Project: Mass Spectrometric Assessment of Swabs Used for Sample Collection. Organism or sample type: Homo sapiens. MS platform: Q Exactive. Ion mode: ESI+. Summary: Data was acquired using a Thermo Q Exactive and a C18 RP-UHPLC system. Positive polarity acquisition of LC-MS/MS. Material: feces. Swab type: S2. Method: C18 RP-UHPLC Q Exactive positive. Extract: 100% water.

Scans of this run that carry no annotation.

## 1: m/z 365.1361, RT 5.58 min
ProductMz,Intensity
57.0704,514
58.0886,485
60.9778,482
69.0702,581
79.0545,524
81.0701,897
83.0494,565
99.0806,1079
107.0857,663
249.1464,1174
365.1369,10000

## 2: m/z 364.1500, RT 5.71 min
ProductMz,Intensity
105.0337,1536
113.9637,4214
115.9642,3037
116.0021,783
131.9741,2311
134.0128,1295
154.9326,2505
172.9430,9604
190.9537,7866
213.9696,2727
231.9805,1296
260.1379,1152
323.1195,3264
341.1313,10000

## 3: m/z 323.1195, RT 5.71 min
ProductMz,Intensity
56.9653,2192
153.0911,427
154.9323,2729
172.9429,10000
190.9536,9619
196.0972,694
208.9643,431
259.1364,725
323.1209,1322

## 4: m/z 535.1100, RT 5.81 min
ProductMz,Intensity
105.0336,3752
149.0600,10000
150.9843,1151
212.9846,980
220.9899,547
239.0002,1318
265.0158,1992
283.0263,3086
343.0267,717

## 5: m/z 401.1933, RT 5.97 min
ProductMz,Intensity
95.0855,60
401.1941,10000

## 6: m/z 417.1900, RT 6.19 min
ProductMz,Intensity
56.0560,4317
89.0598,10000
93.0700,4915
133.0857,4903
141.1377,5508
389.1845,9123

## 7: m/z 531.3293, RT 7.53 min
ProductMz,Intensity
71.0859,90
87.0443,99
117.0911,156
531.3291,10000

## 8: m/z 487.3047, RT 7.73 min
ProductMz,Intensity
57.0704,637
71.0861,540
85.1016,443
135.1792,333
211.0624,278
288.0722,246
354.9710,296
487.2983,10000

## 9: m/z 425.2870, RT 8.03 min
ProductMz,Intensity
57.0704,718
59.0496,1338
69.0703,723
95.0858,708
109.1011,701
117.0910,737
119.0853,851
149.1335,762
165.0904,710
425.2881,10000

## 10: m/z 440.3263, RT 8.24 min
ProductMz,Intensity
57.0704,84
95.0854,123
109.1012,84
133.1015,78
158.0341,1886
160.0494,112
199.0731,114
305.2811,976
306.2826,80
440.3266,10000

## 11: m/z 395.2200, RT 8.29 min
ProductMz,Intensity
116.9722,3113
116.9845,2031
131.0005,1707
145.0163,2700
158.9951,2615
173.0108,4619
174.9900,6123
177.0061,4150
181.0526,1832
189.0059,6357
203.0210,2483
313.1666,3901
331.1782,10000
349.1895,5054

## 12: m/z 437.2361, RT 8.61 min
ProductMz,Intensity
59.0497,2037
87.0445,622
98.9843,4846
183.8321,536
437.2374,10000

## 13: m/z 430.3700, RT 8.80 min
ProductMz,Intensity
57.0703,415
69.0704,473
109.1015,458
151.0755,420
164.0840,1948
165.0912,10000
166.0948,2864
167.0978,454
191.1071,1368
205.1231,1891
206.1267,1005
430.3747,867

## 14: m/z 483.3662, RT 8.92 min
ProductMz,Intensity
59.0497,4502
89.0600,767
117.0912,1055
291.9981,649
483.3662,10000

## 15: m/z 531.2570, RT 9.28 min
ProductMz,Intensity
59.0495,1492
63.8855,599
73.0291,775
89.0592,764
254.7204,682
304.9955,668
326.7258,941
336.1562,688
425.8798,753
531.2575,10000

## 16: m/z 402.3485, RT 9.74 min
ProductMz,Intensity
69.0703,431
136.0519,2944
137.0597,7402
138.0680,4910
150.0676,2289
163.0742,627
177.0912,10000
191.1062,668
402.3497,9146

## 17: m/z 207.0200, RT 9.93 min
ProductMz,Intensity
115.9641,10000
116.9719,483
133.9747,3789
156.9907,447
165.9910,919
184.0017,1375

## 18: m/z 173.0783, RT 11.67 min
ProductMz,Intensity
87.9505,393
148.9775,1031
150.9756,1075
173.0785,10000

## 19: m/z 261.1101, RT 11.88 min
ProductMz,Intensity
54.9582,417
68.0179,411
159.0089,453
171.1319,577
233.8996,547
238.8791,676
256.8890,867
261.1089,10000

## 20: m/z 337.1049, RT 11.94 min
ProductMz,Intensity
69.8850,120
196.1994,130
200.8798,126
221.0494,166
228.8767,204
246.8876,336
262.8830,241
272.8673,1342
290.8786,1023
337.1043,10000
